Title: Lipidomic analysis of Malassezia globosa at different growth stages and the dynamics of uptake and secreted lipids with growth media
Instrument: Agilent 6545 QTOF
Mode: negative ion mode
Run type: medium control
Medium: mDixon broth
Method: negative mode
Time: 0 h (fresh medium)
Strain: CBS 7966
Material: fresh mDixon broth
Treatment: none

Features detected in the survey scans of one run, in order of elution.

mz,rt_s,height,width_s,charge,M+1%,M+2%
381.247,453,2.7e3,4,-,-,-
717.494,453,2.7e3,4,1,45,-
429.267,453,2.5e3,4,1,44,52
410.329,453,2.3e3,5,1,42,-
913.756,453,2.2e3,3,-,-,-
459.274,453,2.1e3,3,-,-,-
647.512,453,2.1e3,2,-,-,-
435.295,453,2.1e3,3,1,40,-
190.019,453,2.0e3,4,-,-,-
465.342,453,2.0e3,5,-,-,-
191.016,453,2.0e3,4,-,-,-
471.312,453,2.0e3,4,-,-,-
104.021,453,2.0e3,4,-,-,-
146.012,453,1.9e3,4,-,-,-
397.228,453,1.8e3,4,-,-,-
1303.990,453,1.6e3,3,1,46,-
695.564,453,1.5e3,4,1,46,-
386.258,453,1.4e3,3,-,-,-
716.497,453,1.4e3,3,-,-,-
461.310,453,1.3e3,5,-,-,-
438.274,453,1.3e3,4,-,-,-
653.519,453,1.3e3,3,-,-,-
104.997,453,1.2e3,4,-,-,-
437.252,453,1.2e3,4,-,-,-
410.260,453,1.2e3,4,-,-,-
279.260,453,1.1e3,4,-,-,-
958.778,453,1.1e3,3,-,-,-
633.510,453,1.1e3,4,-,-,-
382.179,453,1.1e3,6,-,-,-
130.000,453,2.9e3,3,-,-,-
139.007,453,2.7e3,4,-,-,-
745.507,453,2.7e3,4,1,52,-
463.326,453,2.6e3,6,1,40,-
705.516,453,2.2e3,3,1,60,-
424.299,453,2.1e3,6,-,-,-
483.314,453,2.0e3,3,1,44,51
940.764,453,1.8e3,3,-,-,-
725.644,453,1.8e3,3,-,-,-
368.267,453,1.7e3,5,-,-,-
473.311,453,1.7e3,6,-,-,-
